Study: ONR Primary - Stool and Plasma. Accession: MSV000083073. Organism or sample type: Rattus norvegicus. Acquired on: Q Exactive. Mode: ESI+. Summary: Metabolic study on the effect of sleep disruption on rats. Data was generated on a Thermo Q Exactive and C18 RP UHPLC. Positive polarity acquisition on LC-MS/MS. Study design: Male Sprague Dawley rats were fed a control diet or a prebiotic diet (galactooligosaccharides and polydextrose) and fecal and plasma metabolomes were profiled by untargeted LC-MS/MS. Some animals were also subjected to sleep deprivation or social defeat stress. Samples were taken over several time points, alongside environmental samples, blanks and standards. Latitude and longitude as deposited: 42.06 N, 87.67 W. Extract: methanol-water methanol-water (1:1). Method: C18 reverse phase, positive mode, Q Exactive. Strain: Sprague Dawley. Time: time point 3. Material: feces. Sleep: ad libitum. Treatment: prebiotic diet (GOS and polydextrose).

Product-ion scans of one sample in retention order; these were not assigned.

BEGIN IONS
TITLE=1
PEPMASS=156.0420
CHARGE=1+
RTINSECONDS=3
72.9377 300
73.9385 26
74.0971 191
90.9484 115
108.9582 31
113.9640 522
115.9644 33
128.9505 22
130.0633 127
131.9743 252
156.0420 999
END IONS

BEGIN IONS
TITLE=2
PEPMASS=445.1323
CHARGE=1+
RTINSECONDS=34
51.0030 56
70.0659 108
86.0968 81
129.1022 155
170.1462 59
212.2061 65
257.1546 64
276.1585 63
280.9740 73
445.1316 999
END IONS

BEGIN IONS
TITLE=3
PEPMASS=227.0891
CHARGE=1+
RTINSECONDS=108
73.1054 62
79.9244 58
86.0970 182
89.1205 67
90.9771 222
137.0860 76
156.0295 68
185.9276 90
203.9385 102
227.0888 999
END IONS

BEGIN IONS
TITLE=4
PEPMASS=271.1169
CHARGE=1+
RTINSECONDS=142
52.9247 54
59.0847 46
70.0658 172
72.0815 79
81.0706 47
84.0813 98
86.0970 98
157.1083 96
271.1162 999
END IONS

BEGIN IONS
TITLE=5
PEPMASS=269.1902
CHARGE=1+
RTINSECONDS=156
69.0706 39
70.0658 47
80.0155 42
84.0815 67
86.0971 47
107.0858 55
119.0855 58
131.0856 91
133.1007 79
145.1009 95
147.1172 40
157.1013 69
159.1169 80
195.1171 112
209.1334 60
211.1479 80
223.1490 46
251.1791 122
269.1902 999
END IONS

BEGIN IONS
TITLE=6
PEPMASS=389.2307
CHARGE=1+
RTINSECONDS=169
70.0659 59
84.0816 87
86.0970 232
95.8832 97
120.0813 111
129.1026 96
173.1280 158
187.9700 74
204.7573 67
232.7823 64
389.2296 999
END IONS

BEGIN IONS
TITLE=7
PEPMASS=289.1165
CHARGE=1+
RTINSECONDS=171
61.0461 370
86.0969 489
90.9770 999
120.0806 609
121.1019 431
128.9159 423
280.8187 428
END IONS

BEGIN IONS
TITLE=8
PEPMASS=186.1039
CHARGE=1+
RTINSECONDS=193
60.0637 33
63.9437 39
70.0658 65
86.0968 79
128.0621 69
131.0855 62
143.0855 91
145.0654 42
145.1015 49
159.0801 70
186.1037 999
END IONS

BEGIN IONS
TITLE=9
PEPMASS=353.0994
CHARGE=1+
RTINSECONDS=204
50.0125 36
81.9457 39
86.0968 60
87.8857 40
107.0866 45
145.1009 59
211.1497 46
353.0992 999
END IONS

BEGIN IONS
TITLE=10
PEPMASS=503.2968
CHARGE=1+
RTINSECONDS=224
70.0657 46
86.0968 46
105.0479 30
129.1025 41
160.0056 35
164.1705 36
250.8233 34
388.7498 38
413.0285 37
484.3056 72
485.2980 94
503.2949 999
END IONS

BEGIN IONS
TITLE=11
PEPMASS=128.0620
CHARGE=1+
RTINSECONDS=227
55.0550 79
56.0583 55
71.0498 58
81.0704 61
82.0658 134
86.9564 50
88.9194 44
109.1016 54
128.0621 999
END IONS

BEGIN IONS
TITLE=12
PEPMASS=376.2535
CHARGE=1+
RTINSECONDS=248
69.0706 57
95.0859 61
121.1005 57
147.1174 64
212.9950 65
262.8934 53
278.7010 60
357.9933 62
376.2536 999
END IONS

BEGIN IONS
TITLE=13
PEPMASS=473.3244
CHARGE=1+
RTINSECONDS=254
55.0551 60
81.0703 80
95.0863 84
107.0860 103
109.1014 92
121.1013 93
131.0851 67
131.8414 68
133.1011 114
145.1010 95
180.1013 91
229.8284 81
247.3042 70
392.7977 72
473.3297 999
END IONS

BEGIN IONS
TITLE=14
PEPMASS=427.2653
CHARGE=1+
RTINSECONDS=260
55.0547 18
69.0706 19
81.0705 62
93.0703 24
95.0860 51
97.0654 19
97.1015 19
105.0703 33
107.0858 54
109.1013 37
119.0857 50
121.1014 45
123.1169 25
133.1015 49
135.1173 36
143.0849 27
145.1012 40
147.1168 31
149.1328 23
157.1010 39
159.1167 36
161.1328 34
171.1165 22
173.1333 22
175.1114 20
185.1329 21
191.8971 20
199.1488 24
209.1349 21
211.1479 26
258.9156 19
355.2632 48
409.2726 48
427.2663 999
END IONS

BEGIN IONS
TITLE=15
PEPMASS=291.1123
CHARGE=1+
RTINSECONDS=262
289.0968 999
291.1124 825
END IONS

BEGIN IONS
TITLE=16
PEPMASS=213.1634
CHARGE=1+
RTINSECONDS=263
70.0659 97
78.9361 45
105.0705 66
107.0860 54
109.0402 56
119.0857 80
131.0856 81
133.1012 52
143.0852 83
145.1012 83
157.1011 139
171.1173 138
185.1334 79
213.1634 999
END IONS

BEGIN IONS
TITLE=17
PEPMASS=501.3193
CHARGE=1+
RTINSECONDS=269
95.0861 61
105.9646 60
274.7679 63
279.7099 54
483.3085 195
501.3250 999
END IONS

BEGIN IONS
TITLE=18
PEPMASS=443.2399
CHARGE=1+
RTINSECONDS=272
67.0549 53
69.0706 110
81.0704 69
85.0652 36
93.0704 83
95.0859 117
105.0701 50
107.0857 84
109.1014 110
111.0801 44
119.0859 71
121.1011 102
123.1171 39
125.0959 36
133.1012 48
145.1014 75
147.1170 95
149.0959 69
159.1169 72
161.1322 78
173.1322 69
175.1121 41
206.0823 39
211.1487 44
227.1637 54
269.1891 49
270.1597 35
407.2953 47
417.0805 38
425.2283 140
425.3095 78
443.2383 999
END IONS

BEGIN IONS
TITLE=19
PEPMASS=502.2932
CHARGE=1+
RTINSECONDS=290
81.0704 44
141.0730 57
461.2218 83
502.2944 999
END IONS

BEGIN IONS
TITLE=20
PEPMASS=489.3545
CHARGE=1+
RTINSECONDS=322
56.9982 324
81.0703 470
86.0972 970
95.0861 468
109.1015 999
123.1171 633
132.1024 723
185.1331 605
408.2888 490
END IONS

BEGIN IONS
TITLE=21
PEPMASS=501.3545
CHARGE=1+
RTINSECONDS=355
97.1134 33
109.1019 35
159.1173 34
422.4442 34
501.3555 999
END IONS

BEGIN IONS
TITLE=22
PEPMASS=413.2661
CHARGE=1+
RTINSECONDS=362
81.0705 77
83.8987 43
95.0861 146
107.0857 100
109.1014 112
133.1013 83
145.1011 64
159.1168 67
161.1318 75
197.1335 55
217.8967 54
395.2956 148
413.2631 999
END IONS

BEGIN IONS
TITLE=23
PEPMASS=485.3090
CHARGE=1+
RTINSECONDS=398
118.9843 58
251.0318 51
273.7897 59
282.0635 60
485.3022 999
END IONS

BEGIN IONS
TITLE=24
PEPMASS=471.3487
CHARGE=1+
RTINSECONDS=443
72.9359 67
92.9703 63
453.3326 110
471.3447 999
END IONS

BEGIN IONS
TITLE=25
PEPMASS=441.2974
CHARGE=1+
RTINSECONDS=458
55.9099 58
107.0859 88
109.1009 107
119.0860 80
135.1165 71
149.1332 69
175.1474 79
331.0930 73
365.8764 74
395.7188 76
439.0451 80
441.2955 999
END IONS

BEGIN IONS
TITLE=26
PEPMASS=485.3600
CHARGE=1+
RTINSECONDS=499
164.8044 67
193.9720 81
236.0428 80
485.3596 999
END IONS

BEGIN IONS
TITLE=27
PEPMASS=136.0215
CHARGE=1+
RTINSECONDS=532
95.0610 56
109.0766 125
136.0214 999
END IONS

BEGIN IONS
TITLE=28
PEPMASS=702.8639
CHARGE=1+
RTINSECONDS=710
90.9772 436
158.9642 491
226.9516 999
294.9385 68
362.9261 165
END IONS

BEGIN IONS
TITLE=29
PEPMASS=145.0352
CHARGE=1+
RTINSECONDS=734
84.9602 142
97.0080 85
121.9663 122
122.0194 999
145.0351 42
END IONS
